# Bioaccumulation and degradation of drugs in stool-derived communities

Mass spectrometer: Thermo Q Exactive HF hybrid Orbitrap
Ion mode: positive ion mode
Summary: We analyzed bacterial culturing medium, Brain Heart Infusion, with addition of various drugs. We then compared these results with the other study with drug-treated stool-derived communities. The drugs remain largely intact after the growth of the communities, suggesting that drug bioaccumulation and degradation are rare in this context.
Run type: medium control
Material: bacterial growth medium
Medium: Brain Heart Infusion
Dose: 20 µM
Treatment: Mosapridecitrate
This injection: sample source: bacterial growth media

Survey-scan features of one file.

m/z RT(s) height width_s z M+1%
416.225 180 1.1e6 2 - -
226.082 180 8.3e5 3 - -
695.343 180 7.7e5 2 - -
406.157 180 7.5e5 2 - -
225.645 180 7.3e5 2 - -
230.168 180 7.2e5 3 - -
233.125 180 6.6e5 4 - -
461.272 180 5.9e5 2 - -
418.229 180 5.8e5 5 - -
587.293 180 5.5e5 2 - -
548.293 180 4.9e5 2 - -
340.198 180 4.6e5 2 - -
443.261 180 4.5e5 4 - -
349.135 180 4.3e5 2 - -
458.237 180 3.9e5 2 - -
422.276 180 3.5e5 2 - -
266.179 180 2.8e6 2 2 26
319.161 180 2.0e6 2 1 13
333.188 180 1.9e6 2 - -
251.167 180 1.9e6 2 2 19
194.650 180 1.7e6 3 2 19
222.656 180 1.6e6 4 2 27
294.148 180 1.4e6 2 - -
473.272 180 1.4e6 2 - -
489.267 180 1.2e6 4 - -
662.318 180 9.6e5 2 - -
523.752 180 9.4e5 2 2 68
376.146 180 7.8e5 2 - -
445.314 180 6.0e5 3 - -
287.244 180 5.6e5 2 - -
459.329 180 5.1e5 2 - -
322.154 180 5.0e5 2 - -
211.642 180 4.8e5 2 - -
323.200 180 4.3e5 2 - -
448.239 180 4.2e5 3 - -
436.727 180 4.1e5 2 - -
342.141 180 4.0e5 2 - -
431.237 180 3.8e5 2 - -
258.174 180 3.6e5 2 - -
305.182 181 3.8e6 2 1 12
270.120 181 3.3e6 2 1 8
649.820 181 2.0e6 2 2 68
338.513 181 1.8e6 3 3 59
361.183 181 1.7e6 2 - -
467.741 181 1.5e6 2 2 50
163.108 181 1.2e6 2 - -
654.358 181 9.0e5 2 1 29
473.345 181 8.8e5 2 - -
349.207 181 8.5e5 2 - -
263.161 181 7.5e5 4 2 36
414.217 181 7.2e5 3 - -
244.171 181 7.0e5 3 - -
429.246 181 7.0e5 3 - -
374.215 181 6.6e5 5 - -
409.735 181 5.9e5 3 2 53
525.315 181 5.7e5 3 - -
418.205 181 5.4e5 4 - -
405.746 181 3.7e5 2 - -
377.130 181 4.0e6 2 1 13
205.118 181 1.4e6 3 - -
277.151 181 1.2e6 2 - -
346.209 181 1.2e6 4 - -
215.648 181 1.1e6 3 - -
377.203 181 8.3e5 3 - -
405.210 181 7.6e5 3 - -
237.176 181 6.9e5 2 - -
279.677 181 6.5e5 3 - -
244.124 181 5.5e5 2 - -
315.688 181 5.0e5 3 - -
294.689 181 4.8e5 2 - -
803.377 181 4.6e5 2 - -
287.673 181 4.4e5 2 - -
363.199 181 4.3e5 2 - -
459.256 181 4.2e5 2 - -
327.221 181 3.5e5 2 - -
397.256 182 4.6e6 3 1 16
387.713 182 2.0e6 2 2 42
551.231 182 1.2e6 2 - -
271.104 182 1.2e6 3 - -
526.773 182 1.0e6 2 2 50
360.199 182 8.2e5 4 - -
273.174 182 7.8e5 3 - -
618.310 182 6.6e5 3 - -
287.177 182 6.5e5 2 - -
292.163 182 5.1e5 4 - -
298.685 182 4.5e5 2 - -
238.155 182 3.9e5 3 - -
321.208 182 3.6e5 2 - -
98.594 182 3.6e5 5 - -
192.124 182 3.3e5 4 - -
591.294 182 4.0e6 2 2 65
290.146 182 3.5e6 2 - -
289.162 182 3.4e6 2 1 12
199.132 182 2.0e6 2 2 18
201.645 182 1.5e6 3 2 19
325.148 182 1.2e6 3 2 41
335.193 182 1.2e6 2 1 18
404.227 182 9.9e5 3 2 36
376.219 182 9.8e5 4 - -
332.193 182 8.8e5 4 - -
383.240 182 6.2e5 4 1 37
252.169 182 5.9e5 4 2 36
489.115 182 5.4e5 2 - -
307.205 182 4.8e5 2 - -
258.679 182 4.4e5 3 - -
390.210 182 4.4e5 4 - -
408.209 182 3.7e5 6 - -
325.167 182 3.4e5 2 - -
404.214 183 4.1e6 2 1 16
517.335 183 2.9e6 2 1 30
90.055 183 2.8e6 4 - -
518.266 183 1.9e6 2 2 62
363.188 183 1.5e6 2 - -
295.150 183 1.4e6 3 - -
374.276 183 1.4e6 2 - -
187.642 183 1.1e6 3 2 21
380.203 183 1.1e6 4 1 18
213.208 183 9.5e5 5 - -
432.220 183 8.6e5 2 - -
252.163 183 7.5e5 4 - -
391.194 183 7.4e5 2 - -
319.173 183 6.6e5 2 - -
402.283 183 6.2e5 3 - -
272.682 183 5.0e5 4 - -
309.695 183 4.0e5 3 - -
287.681 183 4.0e5 4 - -
347.168 183 3.3e5 2 - -
362.204 183 2.0e6 2 - -
146.165 183 1.9e6 3 - -
266.166 183 1.6e6 3 2 24
237.164 183 9.3e5 4 - -
623.216 183 6.0e5 3 - -
476.711 183 4.3e5 2 - -
419.213 183 3.8e5 3 - -
230.156 183 3.7e5 2 - -
414.718 183 3.4e5 5 - -
433.241 183 3.4e5 3 - -
419.716 183 3.3e5 2 - -
390.199 183 1.7e6 2 - -
173.134 183 9.7e5 3 2 18
391.182 183 8.0e5 2 - -
410.214 183 6.8e5 3 - -
238.166 183 6.7e5 3 2 36
377.167 183 6.6e5 3 - -
551.195 183 5.8e5 2 - -
587.804 183 5.6e5 2 2 42
401.263 183 5.2e5 3 - -
518.247 183 5.0e5 2 - -
265.674 183 4.6e5 4 - -
388.713 183 4.6e5 4 - -
291.155 183 4.2e5 3 - -
475.324 183 4.0e5 3 - -
250.159 183 3.8e5 2 - -
343.845 183 3.6e5 3 - -
321.177 183 3.5e5 2 - -
349.172 184 2.3e6 2 1 16
491.789 184 1.9e6 3 2 48
259.627 184 1.7e6 3 2 20
300.198 184 6.3e5 3 - -
401.895 184 5.9e5 2 3 40
515.263 184 5.3e5 3 2 45
485.974 184 4.2e5 2 3 78
293.136 184 3.9e5 2 - -
308.159 184 3.9e5 2 - -
328.195 184 8.7e5 3 3 58
200.637 184 6.6e5 3 - -
587.310 184 5.9e5 2 - -
484.781 184 4.8e5 3 - -
373.178 184 3.6e5 3 - -
236.156 184 3.5e5 2 - -
151.035 185 1.4e6 3 1 12
380.217 185 7.4e5 3 2 45
420.715 185 6.5e5 3 2 40
156.593 185 5.4e5 3 - -
301.685 185 3.8e5 5 - -
187.629 185 8.4e5 3 - -
142.590 185 6.6e5 3 - -
201.632 185 4.3e5 3 - -
173.626 186 5.4e5 3 2 20
261.037 186 4.4e5 2 - -
152.111 186 8.6e5 3 2 12
352.118 186 8.5e5 3 - -
346.245 186 6.8e5 3 1 18
312.178 186 5.4e5 6 - -
477.773 186 4.2e5 3 - -
202.635 186 4.2e5 3 - -
216.632 186 3.7e5 3 - -
374.251 186 3.4e5 3 - -
143.597 186 3.4e5 3 - -
275.208 186 3.6e6 3 1 14
303.214 186 2.4e6 3 1 15
166.114 186 1.4e6 3 2 10
376.256 186 4.1e5 3 - -
412.231 187 4.6e5 3 - -
230.143 187 3.8e5 3 - -
362.240 187 3.5e5 3 - -
216.140 187 3.5e5 3 - -
90.055 187 2.9e6 3 - -
266.658 187 1.6e6 2 2 16
532.309 187 6.6e5 3 1 28
357.694 188 8.9e5 3 2 42
426.223 189 1.2e6 3 2 51
380.235 189 5.3e5 3 2 48
322.175 189 4.9e5 7 2 39
284.484 189 3.5e5 3 3 49
390.705 190 2.4e6 3 2 37
260.805 190 5.2e5 3 3 40
214.080 190 3.4e5 3 - -
308.218 191 4.7e5 10 - -
129.139 194 4.5e5 14 - -
81.017 195 6.0e5 8 - -
118.065 195 2.1e6 38 - -
167.013 195 7.9e5 15 1 8
203.223 195 4.5e5 11 1 21
86.060 196 1.1e6 9 - -
114.092 197 1.2e6 15 - -
125.986 198 1.0e6 13 - -
118.065 198 2.1e6 2 - -
214.077 200 3.7e5 4 - -
426.223 202 6.7e5 9 2 50
100.076 202 1.1e6 2 - -
95.050 202 6.9e5 21 1 10
214.101 202 3.8e5 9 - -
118.065 203 2.2e6 4 - -
141.959 203 1.1e6 38 - -
159.969 203 4.4e5 33 - -
74.097 204 1.7e6 22 - -
126.055 204 4.3e5 39 - -
242.983 204 3.6e5 23 - -
90.055 205 4.3e6 8 - -
118.065 205 2.2e6 12 - -
86.060 205 1.1e6 2 - -
61.040 206 9.7e5 14 - -
72.081 207 2.3e6 6 - -
116.071 207 2.2e6 11 - -
114.092 207 1.3e6 9 - -
86.060 207 1.0e6 2 - -
100.076 207 1.2e6 6 - -
113.964 207 4.0e5 35 - -
107.071 209 9.6e5 26 - -
104.071 209 1.2e6 8 - -
214.080 210 3.4e5 9 - -
86.060 211 9.4e5 8 - -
114.092 212 1.2e6 9 - -
182.985 212 2.7e6 40 - -
61.040 212 1.1e6 11 - -
72.081 214 2.0e6 3 - -
104.071 215 1.1e6 2 - -
116.071 216 1.7e6 3 - -
86.060 216 7.3e5 3 - -
104.071 218 1.1e6 2 - -
60.045 218 1.4e6 3 - -
118.065 218 2.0e6 5 - -
537.536 218 4.7e5 8 1 42
100.076 220 1.2e6 5 - -
60.045 222 1.7e6 2 - -
88.112 223 7.0e5 29 - -
60.045 225 1.8e6 6 - -
102.128 225 1.2e6 20 - -
125.071 225 8.1e5 24 - -
60.045 225 1.7e6 1 - -
104.071 225 9.1e5 2 - -
61.040 227 1.2e6 2 - -
